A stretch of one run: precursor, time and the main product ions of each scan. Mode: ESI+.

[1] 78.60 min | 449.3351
431.428|100 391.322|85 290.191|79 142.017|63 141.063|59 389.313|40 308.243|31 291.249|31 99.094|30 419.301|25 289.148|24 309.218|22 179.067|22 432.330|21 420.258|17 148.979|16 85.096|16 413.473|16 137.954|12 428.452|12 440.225|10 433.334|10 390.714|10 403.432|9 253.228|8 405.473|7 100.138|7 150.966|7 300.134|7 386.233|6 211.074|6 319.208|6 335.238|6 143.021|5 207.184|5 162.033|5

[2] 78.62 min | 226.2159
166.165|100 208.225|68 167.196|44 181.182|40 180.170|21 183.957|20 168.076|17 199.081|14 203.083|12 185.026|10 209.180|10 156.179|9 155.008|8 123.022|6 105.099|6 98.041|6 95.020|5 137.963|5 121.092|5 127.152|5 198.240|5 122.096|4 143.047|4 193.141|4 186.091|3

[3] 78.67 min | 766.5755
625.627|100 184.001|67 707.606|54 723.652|12 748.707|7 526.450|6 749.618|6 708.626|5 624.857|3

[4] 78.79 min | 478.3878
460.565|100 461.467|79 419.444|44 418.295|38 420.364|24 337.413|22 421.255|15 442.399|13 443.289|13 433.398|12 447.756|10 470.428|9 348.337|9 435.339|9 382.428|8 283.093|7 404.293|7 188.191|6 284.307|6 235.160|6 451.833|6 462.438|5 297.262|5 410.358|5 122.951|5 223.189|5 434.299|4 436.366|4 129.140|4 281.318|4 301.333|4 185.107|4 448.363|4 336.274|3 454.325|3 251.254|3

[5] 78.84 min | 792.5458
184.073|100 651.532|35 650.519|11 164.008|7 185.076|6 120.966|5 146.982|4 341.305|4 95.085|4

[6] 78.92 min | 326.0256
266.079|100 308.362|69 267.166|39 309.252|26 307.287|23 281.307|20 183.214|15 191.150|12 192.210|8 243.268|8 224.203|8 175.197|7 282.191|6 238.190|6 284.269|5 241.193|5 207.240|5 159.018|4 165.077|4 290.276|4 295.775|4 121.970|3 144.153|3 263.303|3 95.020|3 279.307|3

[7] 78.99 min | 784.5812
183.979|100 725.646|73 724.516|18 601.714|8 726.672|7 767.681|6 741.608|6 766.845|4 600.610|4 579.758|4 765.968|3

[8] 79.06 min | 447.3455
289.131|100 141.048|85 307.187|38 85.081|25 99.048|21 148.947|8 429.465|5

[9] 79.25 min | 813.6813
183.980|100 673.626|29 795.765|27 771.679|18 755.731|11 753.786|10 754.665|10 528.408|5 691.637|4 529.446|4 728.808|3

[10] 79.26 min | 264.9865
222.977|100 223.978|77 264.987|30 224.979|30 221.993|8 207.003|3

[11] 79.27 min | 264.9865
247.214|100 132.155|33 205.176|21 191.178|19 207.176|17 147.079|13 81.079|12 123.153|11 223.189|10 181.141|9 133.936|8 151.146|7 237.230|7 177.018|7 166.168|6 202.127|6 111.084|5 121.153|4 129.084|4 224.136|4 182.919|4 221.084|3 102.119|3

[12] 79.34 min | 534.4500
516.580|100 517.567|58 474.451|39 526.133|36 446.660|27 278.125|22 476.266|21 498.525|21 461.445|21 475.294|20 506.375|19 471.476|18 349.404|18 432.879|14 456.533|12 244.269|12 440.419|12 472.663|11 391.296|10 449.418|9 415.484|9 477.363|9 262.198|9 406.310|9 372.252|8 366.777|8 353.350|8 499.552|8 447.514|7 327.172|7 518.440|7 463.414|7 386.691|7 473.413|6 325.238|6 348.258|6

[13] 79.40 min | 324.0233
265.058|100 263.787|84 307.377|56 268.226|41 267.199|34 170.213|32 151.180|30 180.095|25 179.040|25 290.243|21 135.078|19 165.177|18 235.247|17 266.185|17 181.136|16 278.299|15 121.145|12 109.084|12 200.162|12 221.153|12 288.164|10 177.123|10 291.346|10 297.941|10 236.194|9 206.215|9 261.112|8 175.190|8 281.267|8 243.233|7 83.068|7 209.944|7 233.112|6 212.243|5 124.149|3 287.359|3

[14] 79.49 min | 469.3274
452.506|100 329.241|98 409.372|66 451.470|62 439.439|34 411.269|19 410.260|14 461.131|14 460.313|11 427.431|10 287.019|9 373.338|6 281.208|6 426.442|5 391.410|5 441.506|5 316.332|5 337.302|5 171.134|5 381.425|4 434.499|4 401.494|4 393.422|4 395.259|4 431.527|4 157.190|4 267.215|4 361.383|4 345.277|4 343.416|4 353.313|4 104.975|3 398.430|3 377.381|3 423.442|3 417.406|3

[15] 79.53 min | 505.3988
487.428|100 488.427|66 447.360|37 445.273|30 497.030|19 496.403|16 469.414|15 446.303|12 411.319|11 352.176|9 473.370|9 420.215|8 477.469|7 406.486|7 375.276|7 267.129|7 433.451|7 211.104|6 489.549|6 463.211|6 333.266|6 351.285|6 237.112|6 443.494|6 393.391|5 347.354|5 388.154|5 134.992|4 426.084|4 470.407|4 407.455|4 429.426|4 474.877|4 283.102|4 462.341|4 318.180|4

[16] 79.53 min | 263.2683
132.138|100 222.976|30 205.006|15 179.027|8 220.975|8 138.000|5 146.153|3

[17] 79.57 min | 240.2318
181.981|100 181.038|78 222.197|52 180.045|45 100.114|19 198.128|13 212.022|12 199.162|9 205.174|6 164.101|6 196.221|6 174.090|5 178.122|5 136.172|4 96.968|4 210.171|3 72.030|3

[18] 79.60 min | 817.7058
183.991|100 758.674|69 799.800|35 185.073|32 817.696|18 757.733|15 774.652|13 676.807|11 694.685|11 186.023|8 561.808|3

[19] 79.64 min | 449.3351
431.447|100 391.265|48 141.134|47 142.102|32 389.312|31 290.218|31 85.098|23 289.272|19 291.218|19 309.290|15 308.315|15 179.138|12 100.123|10 149.983|10 277.188|9 432.239|8 349.130|8 403.322|8 407.406|6 143.169|6 414.380|6 404.447|5 440.076|5 369.430|4 375.415|4 149.047|4 166.211|4 441.174|4 239.140|4 405.424|3 342.255|3 410.213|3 387.178|3 390.212|3 337.416|3

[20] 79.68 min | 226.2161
208.263|100 166.104|73 167.150|64 86.117|64 209.195|63 184.080|35 181.099|31 100.094|30 193.185|21 97.135|18 184.923|14 153.174|12 168.172|9 180.102|6 169.844|5 123.005|4 135.157|4 71.094|4 192.156|3 87.105|3

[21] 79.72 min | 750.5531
390.316|100 626.674|28 364.333|28 732.703|25 361.243|21 387.386|14 392.437|13 609.625|10 707.564|9 733.742|6 359.348|4 690.464|3 365.294|3

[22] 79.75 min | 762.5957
184.014|100 185.094|16 621.733|14 744.776|13 719.658|11 186.079|10 745.826|8 678.184|4 703.650|3 378.379|3

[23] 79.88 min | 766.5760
625.771|100 707.713|81 184.061|74 526.478|12 749.702|12 723.842|11 708.787|6 495.662|5 521.641|5 749.034|5 723.210|4 523.818|4

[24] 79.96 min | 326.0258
266.097|100 267.154|77 308.318|64 309.304|48 284.276|31 279.272|12 263.160|12 183.182|11 195.178|11 210.102|10 306.686|9 249.236|9 280.253|8 191.119|8 156.081|7 268.273|7 137.036|7 181.030|7 127.088|7 270.231|7 231.127|7 155.087|7 242.124|7 290.285|7 296.357|6 179.184|6 237.249|5 251.224|5 316.921|5 115.108|5 239.208|5 170.110|4 233.205|4 126.167|4 224.268|4 204.115|3

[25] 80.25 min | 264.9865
222.977|100 264.987|73 223.978|71 224.979|27 221.993|10 207.003|6 247.972|4

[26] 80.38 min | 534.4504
516.550|100 517.549|87 474.448|30 476.366|30 449.496|17 499.249|15 472.309|14 250.180|12 227.251|12 502.564|10 488.246|10 515.688|10 525.558|9 475.165|9 473.223|9 183.096|9 429.165|9 131.970|8 477.374|7 433.357|7 321.262|7 480.917|7 411.300|7 460.519|7 409.332|6 307.193|6 428.186|6 417.504|6 346.256|6 456.476|6 329.203|6 404.196|6 496.283|5 376.425|5 351.358|5 391.336|5

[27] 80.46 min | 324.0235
306.278|100 264.129|55 305.287|37 307.294|35 265.047|33 282.159|28 266.123|24 180.091|18 195.125|18 208.031|14 263.267|14 228.172|12 221.262|12 261.247|11 179.088|11 267.317|10 283.154|8 288.272|8 222.152|7 237.117|7 224.135|6 111.066|6 210.098|6 271.280|5 227.084|5 154.091|4 308.235|4 260.223|4 218.061|4 248.195|4 198.141|4 204.111|4 181.095|4 196.096|4 193.026|3 286.154|3

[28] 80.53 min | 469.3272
329.227|100 452.474|100 451.441|61 409.364|39 439.730|39 410.429|16 460.349|14 408.654|13 450.546|11 411.426|10 461.176|10 433.468|9 287.125|7 223.143|7 423.372|7 427.475|6 377.268|6 140.981|6 383.130|6 381.322|6 425.407|6 203.058|5 376.318|5 428.249|5 384.264|5 241.153|5 301.258|4 373.302|4 185.147|4 195.154|4 171.078|4 339.269|4 251.185|4 405.946|4 193.113|4 382.378|3

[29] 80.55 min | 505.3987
487.541|100 447.169|49 445.206|30 488.448|16 496.247|12 461.532|9 374.328|7 429.371|7 233.124|7 411.449|6 287.259|6 431.435|5 403.304|5 417.318|5 375.282|4 496.960|4 443.525|4 309.179|4 261.194|4 158.074|4 490.295|3 231.233|3 197.193|3 351.131|3 371.299|3 469.526|3 339.407|3 249.093|3

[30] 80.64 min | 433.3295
289.159|100 375.268|82 415.435|82 141.082|80 275.153|73 416.318|69 322.978|67 321.014|63 85.056|48 127.061|46 149.040|28 373.085|26 293.202|21 99.051|21 307.252|21 210.983|16 347.898|15 322.004|15 397.476|12 376.277|12 346.308|11 337.361|9 274.146|9 398.376|8 343.196|8 162.071|8 349.411|7 306.184|7 261.162|7 292.317|6 278.195|6 317.139|6 329.136|6 316.294|6 405.468|5 193.140|5

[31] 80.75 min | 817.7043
184.073|100 185.077|17 125.000|10 186.078|6

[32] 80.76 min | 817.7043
184.016|100 758.693|38 799.863|27 184.967|25 757.696|9 676.807|7 185.951|7 774.659|6 694.709|6 800.719|4 634.677|4 785.487|3

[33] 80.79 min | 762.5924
183.978|100 621.639|14 719.603|13 184.983|13 745.731|11 744.593|11 186.015|9 378.402|6 703.615|3 638.933|3 352.313|3

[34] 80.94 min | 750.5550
390.282|100 626.762|31 364.302|30 732.655|25 361.408|24 392.395|13 609.692|13 707.566|12 387.396|11 365.298|6 184.034|4 627.635|4 366.396|3 652.778|3 733.977|3

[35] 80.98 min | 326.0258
266.054|100 308.356|52 267.204|33 307.308|21 309.308|18 268.182|13 269.309|10 265.266|9 291.247|8 280.289|8 240.200|8 290.352|6 226.194|5 143.933|5 170.154|4 283.217|4 241.189|4 127.082|4 183.221|4 254.225|4 123.032|4 182.108|4 97.102|4 179.108|3 225.262|3 151.164|3 180.018|3 181.145|3

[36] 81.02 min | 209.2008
191.118|100 167.164|35 149.180|28 139.056|28 181.232|18 177.188|14 192.201|12 123.021|8 85.068|8 168.168|8 109.058|7 121.033|7 179.003|5 100.113|5 163.062|4 189.788|4 107.116|4 195.193|3

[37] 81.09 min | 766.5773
625.637|100 707.703|89 184.032|69 723.644|16 748.626|12 749.705|10 526.499|10 495.540|9 706.628|7 521.653|6 642.705|5 549.675|5 493.425|4 467.451|3 480.500|3 523.652|3

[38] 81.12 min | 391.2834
148.965|100 279.113|90 113.017|25 166.962|24 261.016|16 373.379|4

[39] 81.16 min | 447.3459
289.098|100 141.018|85 307.172|41 85.036|23 99.130|20 148.920|9 431.156|4 429.454|4

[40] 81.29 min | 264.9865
222.976|100 264.986|70 223.978|70 224.979|27 221.992|9 207.003|5

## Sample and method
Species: Papio anubis
Instrument: LTQ Orbitrap Velos (Thermo Scientific)
Run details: material: fetal cardiac tissue
Data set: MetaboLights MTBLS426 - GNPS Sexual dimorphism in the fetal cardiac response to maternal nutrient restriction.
